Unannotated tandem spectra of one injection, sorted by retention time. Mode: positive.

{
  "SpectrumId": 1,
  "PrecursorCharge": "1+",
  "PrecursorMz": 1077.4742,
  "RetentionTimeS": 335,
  "mass": [83.0497, 107.0705, 111.0443, 127.0754, 129.0547, 149.0710, 155.0702, 156.0736, 173.0809, 175.0504, 175.0868, 193.0972, 213.1020, 217.1070, 219.0763, 220.0795, 231.1126, 241.0969, 259.1075, 260.1108, 261.1332, 281.1132, 303.1336, 347.1597, 365.1704, 366.1738, 433.2066, 581.2704],
  "intensity": [65, 44, 236, 42, 56, 302, 1000, 79, 257, 49, 76, 259, 50, 300, 365, 39, 76, 82, 311, 50, 61, 41, 87, 48, 201, 41, 87, 41]
}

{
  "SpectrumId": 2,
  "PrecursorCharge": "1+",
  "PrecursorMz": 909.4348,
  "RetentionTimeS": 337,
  "mass": [83.0497, 101.0600, 111.0443, 113.0599, 114.0916, 127.0754, 129.0547, 137.0597, 155.0702, 156.0736, 158.1175, 173.0808, 199.0963, 217.1069, 261.1330, 389.1805, 433.2066],
  "intensity": [72, 23, 185, 22, 28, 45, 53, 22, 1000, 81, 49, 248, 34, 194, 56, 49, 65]
}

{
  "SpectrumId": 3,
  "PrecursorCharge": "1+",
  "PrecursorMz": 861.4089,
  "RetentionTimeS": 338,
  "mass": [83.0497, 89.0612, 103.0768, 111.0444, 114.0929, 123.0918, 127.0758, 129.0564, 149.0709, 155.0702, 156.0735, 158.1174, 173.0809, 174.0868, 193.0999, 199.0994, 213.1055, 217.1069, 219.0763, 259.1075, 261.1333, 270.2886, 270.3152, 271.3185, 365.1698, 389.1884, 433.2073, 861.4081],
  "intensity": [36, 15, 24, 89, 41, 24, 17, 19, 48, 323, 29, 68, 96, 13, 31, 14, 11, 89, 36, 26, 16, 14, 221, 33, 25, 16, 27, 1000]
}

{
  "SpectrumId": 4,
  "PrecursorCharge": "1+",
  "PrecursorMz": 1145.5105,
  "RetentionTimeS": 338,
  "mass": [83.0497, 89.0602, 101.0601, 107.0706, 111.0443, 113.0599, 127.0754, 129.0547, 155.0702, 156.0736, 173.0809, 174.0842, 175.0503, 199.0964, 201.0656, 217.1070, 218.1103, 219.0763, 220.0795, 261.1330, 263.1023, 281.1129, 325.1392, 389.1803, 433.2066, 434.2101, 435.1743, 649.3061],
  "intensity": [77, 21, 26, 23, 191, 24, 50, 50, 1000, 86, 262, 20, 25, 35, 24, 297, 30, 372, 41, 61, 39, 37, 32, 52, 112, 24, 34, 38]
}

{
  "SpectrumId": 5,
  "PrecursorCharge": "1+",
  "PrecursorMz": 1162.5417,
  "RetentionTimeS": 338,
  "mass": [83.0497, 89.0602, 107.0706, 111.0443, 113.0599, 127.0755, 129.0547, 155.0702, 156.0736, 173.0808, 174.0843, 175.0502, 199.0964, 217.1069, 218.1102, 219.0763, 220.0796, 261.1330, 263.1024, 281.1129, 325.1391, 389.1804, 433.2065, 434.2096, 435.1740, 649.3054],
  "intensity": [63, 21, 25, 184, 25, 43, 43, 1000, 77, 262, 21, 21, 35, 315, 34, 370, 43, 67, 37, 42, 31, 52, 130, 25, 38, 51]
}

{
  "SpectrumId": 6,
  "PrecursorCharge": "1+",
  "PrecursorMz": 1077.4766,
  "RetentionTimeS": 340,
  "mass": [83.0497, 107.0705, 111.0443, 127.0754, 129.0547, 149.0709, 155.0702, 156.0735, 173.0809, 175.0503, 175.0868, 193.0971, 199.0965, 213.1020, 215.1178, 217.1069, 219.0763, 220.0794, 231.1126, 241.0968, 259.1075, 260.1107, 261.1331, 303.1334, 323.1133, 365.1703, 389.1809, 433.2063],
  "intensity": [67, 54, 222, 38, 55, 318, 1000, 81, 265, 69, 74, 249, 37, 84, 43, 316, 344, 40, 74, 66, 321, 50, 60, 67, 78, 178, 39, 101]
}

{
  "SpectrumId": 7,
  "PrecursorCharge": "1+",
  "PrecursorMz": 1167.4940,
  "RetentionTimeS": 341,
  "mass": [83.0505, 84.9728, 87.0450, 101.0611, 103.0768, 111.0444, 112.0494, 114.0916, 115.0962, 129.0559, 143.9255, 149.0728, 151.0353, 155.0702, 156.0759, 158.1176, 159.1227, 173.0833, 217.1105, 219.0786, 251.0818, 335.3068, 396.3552, 719.5162, 823.8560, 1167.4929],
  "intensity": [57, 15, 13, 19, 62, 163, 22, 258, 15, 23, 13, 25, 15, 441, 71, 336, 27, 158, 91, 23, 15, 14, 16, 17, 18, 1000]
}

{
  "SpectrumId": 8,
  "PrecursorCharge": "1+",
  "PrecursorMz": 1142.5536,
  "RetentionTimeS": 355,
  "mass": [83.0497, 101.0602, 111.0444, 113.0600, 127.0755, 129.0547, 155.0703, 156.0736, 173.0809, 199.0964, 217.1069, 261.1331, 389.1800, 433.2068, 649.3081],
  "intensity": [74, 23, 167, 21, 47, 47, 1000, 79, 242, 28, 224, 41, 47, 57, 23]
}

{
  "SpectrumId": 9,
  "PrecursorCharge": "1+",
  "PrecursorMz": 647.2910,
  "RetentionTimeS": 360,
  "mass": [83.0497, 89.0602, 101.0601, 103.0757, 111.0444, 113.0599, 127.0755, 129.0547, 147.1016, 149.0710, 155.0702, 156.0736, 173.0809, 174.0842, 199.0965, 208.1017, 217.1070, 218.1103, 219.0764, 261.1334, 268.9780, 389.1805, 433.2069, 605.2802],
  "intensity": [80, 35, 25, 113, 176, 33, 49, 53, 20, 42, 1000, 116, 255, 30, 29, 21, 288, 37, 28, 28, 21, 38, 31, 28]
}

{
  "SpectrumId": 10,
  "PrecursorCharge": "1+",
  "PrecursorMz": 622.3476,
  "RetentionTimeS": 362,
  "mass": [87.0446, 89.0602, 95.0165, 103.0758, 104.0791, 111.0444, 129.0912, 133.0860, 147.0472, 147.1016, 155.0703, 156.0737, 169.0347, 173.0809, 183.0503, 191.0736, 195.0504, 196.0509, 208.1017, 217.1070, 221.0659, 223.0631, 225.0428, 237.0791, 255.0899, 261.1334, 265.0916, 433.2064],
  "intensity": [33, 79, 31, 1000, 57, 86, 29, 40, 73, 267, 302, 27, 73, 104, 98, 28, 277, 40, 32, 110, 90, 34, 78, 75, 30, 27, 44, 29]
}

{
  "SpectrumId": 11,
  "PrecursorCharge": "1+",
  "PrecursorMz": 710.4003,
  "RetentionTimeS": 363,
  "mass": [83.0497, 87.0445, 89.0602, 95.0163, 103.0757, 104.0791, 111.0443, 115.0756, 117.0911, 133.0859, 147.0472, 147.1015, 155.0702, 159.1016, 173.0809, 191.0733, 195.0505, 217.1070, 219.0761, 223.0636, 225.0428, 237.0791, 238.0837, 241.0745, 249.0790, 255.0897, 281.1060, 433.2077],
  "intensity": [30, 38, 84, 54, 1000, 58, 81, 30, 33, 48, 138, 260, 294, 28, 102, 49, 65, 101, 33, 34, 73, 110, 27, 33, 44, 46, 30, 27]
}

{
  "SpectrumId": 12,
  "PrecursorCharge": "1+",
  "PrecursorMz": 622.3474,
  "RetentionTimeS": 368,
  "mass": [83.0497, 87.0447, 89.0602, 95.0164, 103.0758, 104.0791, 111.0443, 133.0860, 147.0472, 147.1015, 155.0702, 173.0809, 191.0733, 195.0505, 208.1017, 217.1069, 219.0761, 223.0635, 225.0428, 237.0792, 238.0797, 241.0741, 249.0793, 253.1644, 255.0896, 281.1054, 285.0093, 397.2120],
  "intensity": [34, 40, 122, 54, 1000, 52, 95, 72, 129, 270, 319, 125, 49, 32, 35, 129, 31, 33, 69, 144, 30, 36, 37, 117, 50, 38, 72, 74]
}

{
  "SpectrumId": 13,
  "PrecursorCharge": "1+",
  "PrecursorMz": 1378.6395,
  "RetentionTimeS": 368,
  "mass": [83.0497, 107.0706, 111.0443, 113.0599, 127.0754, 129.0547, 155.0702, 156.0735, 173.0809, 199.0964, 217.1069, 218.1103, 219.0763, 220.0796, 261.1330, 263.1025, 281.1130, 325.1391, 389.1804, 433.2066, 435.1749, 649.3063],
  "intensity": [65, 22, 168, 21, 44, 47, 1000, 66, 253, 34, 284, 23, 345, 34, 62, 38, 39, 50, 51, 101, 37, 41]
}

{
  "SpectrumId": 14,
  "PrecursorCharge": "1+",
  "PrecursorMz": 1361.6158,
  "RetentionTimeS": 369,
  "mass": [83.0497, 111.0443, 113.0599, 127.0754, 129.0546, 155.0701, 156.0735, 173.0808, 199.0964, 217.1069, 218.1102, 219.0762, 220.0794, 261.1328, 263.1022, 281.1128, 325.1388, 389.1802, 433.2065, 435.1750, 649.3060],
  "intensity": [75, 177, 26, 47, 47, 1000, 67, 235, 32, 269, 22, 313, 34, 54, 32, 36, 46, 52, 96, 35, 41]
}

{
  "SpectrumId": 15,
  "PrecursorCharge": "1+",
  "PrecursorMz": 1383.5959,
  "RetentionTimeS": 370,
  "mass": [83.0500, 102.9885, 103.0760, 110.1483, 111.0448, 127.0766, 155.0703, 156.0747, 157.0774, 173.0821, 208.0894, 217.1085, 218.1127, 219.0783, 220.0804, 251.0798, 259.1104, 261.1341, 701.2913, 701.7856, 1297.9183, 1383.5936],
  "intensity": [27, 21, 39, 22, 95, 21, 395, 79, 25, 93, 21, 46, 21, 98, 20, 23, 21, 29, 39, 31, 29, 1000]
}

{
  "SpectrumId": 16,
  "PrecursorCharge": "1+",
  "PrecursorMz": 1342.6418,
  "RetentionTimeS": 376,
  "mass": [83.0497, 111.0443, 113.0600, 127.0756, 129.0548, 155.0703, 156.0737, 173.0809, 199.0963, 217.1070, 218.1106, 261.1335, 389.1800, 433.2064],
  "intensity": [87, 166, 25, 46, 46, 1000, 87, 195, 33, 178, 22, 33, 39, 37]
}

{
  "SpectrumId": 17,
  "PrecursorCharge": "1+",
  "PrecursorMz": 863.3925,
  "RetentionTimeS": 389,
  "mass": [83.0497, 89.0602, 101.0601, 103.0757, 111.0443, 113.0600, 127.0755, 129.0547, 149.0710, 155.0702, 156.0736, 173.0808, 174.0841, 199.0964, 217.1069, 218.1103, 219.0765, 261.1333, 389.1805, 433.2067],
  "intensity": [82, 24, 23, 49, 176, 30, 53, 53, 46, 1000, 98, 232, 23, 29, 229, 31, 31, 35, 45, 66]
}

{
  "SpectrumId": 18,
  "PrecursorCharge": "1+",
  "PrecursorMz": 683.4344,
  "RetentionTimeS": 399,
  "mass": [83.0495, 89.0602, 95.0164, 103.0757, 111.0438, 121.0650, 133.0858, 145.0677, 147.0471, 147.1015, 155.0699, 173.0808, 199.0943, 217.1069, 243.1202, 268.9781, 271.1511, 285.0093, 287.1455, 303.0195, 311.0251, 331.1709, 359.0281, 419.2245, 433.2063, 597.3244, 598.3295, 683.4337],
  "intensity": [8, 33, 15, 151, 22, 8, 19, 8, 14, 30, 70, 21, 14, 20, 12, 17, 7, 53, 7, 12, 12, 8, 18, 9, 7, 33, 11, 1000]
}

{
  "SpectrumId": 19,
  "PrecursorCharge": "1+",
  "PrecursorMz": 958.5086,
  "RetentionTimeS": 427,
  "mass": [83.0496, 87.0445, 89.0602, 95.0163, 103.0757, 104.0791, 111.0443, 133.0681, 133.0859, 147.0474, 147.1015, 155.0702, 173.0808, 217.1070, 268.9782, 283.0301, 284.0307, 285.0094, 285.0450, 286.0100, 297.0458, 298.0463, 299.0432, 301.0406, 303.0192, 309.0451, 341.0714, 433.2065],
  "intensity": [37, 31, 106, 44, 988, 45, 86, 30, 50, 65, 187, 335, 92, 96, 61, 221, 56, 236, 39, 58, 1000, 242, 74, 62, 62, 43, 39, 41]
}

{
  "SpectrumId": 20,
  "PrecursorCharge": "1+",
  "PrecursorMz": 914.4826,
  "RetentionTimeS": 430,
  "mass": [83.0497, 87.0447, 89.0603, 95.0164, 103.0758, 104.0792, 111.0444, 129.0548, 133.0860, 147.0473, 147.1016, 155.0703, 156.0738, 173.0810, 217.1071, 268.9782, 283.0302, 284.0304, 285.0093, 286.0096, 297.0459, 298.0465, 299.0431, 301.0409, 303.0193, 309.0452, 341.0715, 433.2073],
  "intensity": [38, 32, 106, 39, 1000, 51, 98, 32, 53, 65, 200, 426, 40, 117, 116, 56, 208, 40, 193, 46, 991, 257, 71, 50, 43, 38, 44, 39]
}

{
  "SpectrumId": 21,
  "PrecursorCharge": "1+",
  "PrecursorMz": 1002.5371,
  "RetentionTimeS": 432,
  "mass": [83.0497, 87.0447, 89.0602, 95.0164, 103.0758, 104.0791, 111.0443, 133.0861, 147.0473, 147.1016, 155.0703, 173.0810, 191.0737, 217.1069, 268.9781, 283.0302, 284.0309, 285.0094, 285.0446, 286.0100, 297.0458, 298.0464, 299.0429, 301.0406, 303.0194, 309.0448, 341.0718, 447.3436],
  "intensity": [37, 47, 109, 54, 1000, 51, 82, 65, 79, 192, 313, 112, 31, 76, 97, 245, 63, 313, 43, 76, 963, 246, 71, 68, 65, 60, 33, 32]
}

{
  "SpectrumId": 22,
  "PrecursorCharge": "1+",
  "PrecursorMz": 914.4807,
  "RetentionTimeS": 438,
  "mass": [87.0445, 89.0602, 95.0163, 103.0757, 104.0791, 111.0443, 133.0684, 133.0860, 147.0470, 147.1015, 155.0702, 173.0808, 193.0970, 217.1067, 268.9778, 283.0302, 284.0307, 285.0093, 285.0445, 286.0098, 297.0458, 298.0464, 299.0429, 301.0411, 303.0190, 309.0456, 341.0721, 447.3473],
  "intensity": [29, 104, 51, 994, 53, 61, 31, 57, 52, 157, 260, 72, 28, 62, 60, 205, 54, 264, 42, 63, 1000, 286, 81, 60, 59, 35, 45, 36]
}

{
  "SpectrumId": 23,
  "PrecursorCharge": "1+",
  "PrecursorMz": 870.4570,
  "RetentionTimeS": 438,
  "mass": [83.0496, 89.0602, 95.0162, 103.0757, 104.0791, 111.0443, 133.0683, 133.0858, 147.0471, 147.1015, 155.0702, 156.0735, 173.0808, 208.1014, 217.1068, 261.1334, 268.9778, 283.0302, 284.0300, 285.0089, 286.0097, 297.0458, 298.0463, 299.0425, 301.0401, 309.0466, 389.1803, 433.2062],
  "intensity": [44, 134, 48, 896, 41, 150, 49, 77, 42, 180, 575, 53, 175, 51, 159, 37, 51, 225, 48, 183, 44, 1000, 266, 82, 46, 56, 39, 60]
}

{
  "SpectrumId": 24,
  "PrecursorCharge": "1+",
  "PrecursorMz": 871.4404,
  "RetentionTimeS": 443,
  "mass": [83.0497, 89.0602, 103.0757, 104.0791, 111.0443, 127.0754, 129.0548, 133.0857, 147.0473, 147.1016, 155.0702, 156.0737, 173.0809, 199.0964, 208.1017, 217.1070, 261.1332, 283.0305, 284.0305, 285.0079, 286.0097, 297.0459, 298.0464, 299.0433, 316.1510, 389.1802, 424.2009, 433.2070],
  "intensity": [82, 69, 564, 42, 218, 49, 50, 29, 39, 115, 1000, 99, 262, 31, 110, 246, 50, 78, 34, 90, 34, 436, 217, 120, 44, 59, 32, 93]
}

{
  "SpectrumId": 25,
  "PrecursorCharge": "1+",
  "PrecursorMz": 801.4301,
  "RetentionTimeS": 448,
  "mass": [83.0505, 87.0447, 91.0580, 95.0164, 103.0758, 104.0791, 111.0443, 117.0926, 123.0934, 129.0561, 133.0861, 147.0471, 147.1016, 149.0711, 155.0703, 156.0762, 173.0811, 177.1148, 193.0974, 217.1070, 219.0770, 261.1385, 281.2473, 282.2503, 359.0355, 433.2057, 447.3558, 801.4272],
  "intensity": [22, 29, 25, 31, 435, 26, 47, 14, 14, 14, 62, 51, 86, 29, 150, 14, 70, 14, 18, 53, 26, 13, 109, 36, 13, 22, 15, 1000]
}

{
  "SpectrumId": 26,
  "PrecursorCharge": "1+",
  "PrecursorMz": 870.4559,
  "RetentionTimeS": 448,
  "mass": [83.0506, 87.0455, 89.0602, 91.0580, 95.0164, 103.0758, 104.0802, 111.0444, 123.0935, 129.0546, 133.0861, 147.0471, 147.1015, 149.0710, 155.0703, 156.0760, 173.0810, 193.0972, 217.1071, 219.0799, 283.0298, 285.0143, 297.0458, 298.0464, 299.0494, 344.9764, 389.1802, 433.2055],
  "intensity": [39, 48, 159, 43, 78, 1000, 54, 122, 32, 34, 98, 93, 194, 32, 476, 46, 167, 55, 149, 43, 106, 104, 601, 166, 58, 36, 40, 41]
}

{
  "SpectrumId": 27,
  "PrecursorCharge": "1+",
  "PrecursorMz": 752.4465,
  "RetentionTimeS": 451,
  "mass": [87.0446, 89.0602, 91.0578, 95.0163, 103.0757, 104.0790, 115.0756, 117.0912, 133.0860, 147.0471, 147.1015, 148.1049, 155.0701, 159.1016, 167.0554, 181.0710, 191.0731, 193.0711, 207.0866, 221.0841, 235.0994, 239.0948, 240.0955, 251.1127, 263.1119, 752.4459],
  "intensity": [45, 124, 40, 31, 1000, 56, 45, 46, 69, 114, 277, 21, 23, 42, 27, 33, 45, 23, 57, 73, 20, 327, 68, 39, 29, 65]
}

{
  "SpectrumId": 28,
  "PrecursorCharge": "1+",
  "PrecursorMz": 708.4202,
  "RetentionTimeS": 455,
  "mass": [87.0445, 89.0602, 91.0578, 95.0162, 103.0757, 104.0790, 115.0755, 117.0912, 133.0859, 147.0471, 147.1015, 159.1015, 181.0709, 191.0731, 207.0865, 221.0840, 235.0996, 239.0947, 240.0956, 251.1125, 263.1118, 708.4197],
  "intensity": [39, 101, 30, 24, 1000, 55, 41, 33, 54, 118, 266, 42, 37, 48, 53, 59, 24, 280, 62, 52, 29, 72]
}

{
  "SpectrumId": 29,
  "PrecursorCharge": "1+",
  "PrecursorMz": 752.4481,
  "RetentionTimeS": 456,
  "mass": [87.0446, 89.0602, 91.0579, 95.0163, 103.0758, 104.0791, 115.0756, 117.0913, 133.0860, 147.0472, 147.1015, 155.0702, 159.1016, 181.0709, 191.0733, 207.0866, 221.0842, 239.0948, 240.0958, 251.1127, 263.1119, 299.0615, 300.0621, 301.0594, 447.3457, 752.4487],
  "intensity": [46, 158, 36, 39, 1000, 47, 41, 41, 81, 98, 248, 46, 30, 26, 37, 32, 57, 263, 58, 28, 20, 239, 161, 102, 23, 45]
}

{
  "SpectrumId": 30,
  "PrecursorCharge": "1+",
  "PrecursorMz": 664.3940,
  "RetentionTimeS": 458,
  "mass": [87.0445, 89.0602, 91.0579, 95.0164, 103.0757, 104.0790, 115.0756, 117.0913, 133.0860, 147.0472, 147.1015, 155.0702, 159.1015, 167.0555, 181.0710, 191.0732, 207.0866, 221.0840, 235.0992, 239.0947, 240.0957, 251.1127, 263.1120, 664.3935],
  "intensity": [34, 78, 29, 25, 1000, 51, 46, 24, 46, 131, 246, 22, 42, 20, 41, 46, 67, 50, 28, 251, 56, 61, 33, 74]
}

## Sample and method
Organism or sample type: Homo sapiens
Instrument: Q Exactive
Preparation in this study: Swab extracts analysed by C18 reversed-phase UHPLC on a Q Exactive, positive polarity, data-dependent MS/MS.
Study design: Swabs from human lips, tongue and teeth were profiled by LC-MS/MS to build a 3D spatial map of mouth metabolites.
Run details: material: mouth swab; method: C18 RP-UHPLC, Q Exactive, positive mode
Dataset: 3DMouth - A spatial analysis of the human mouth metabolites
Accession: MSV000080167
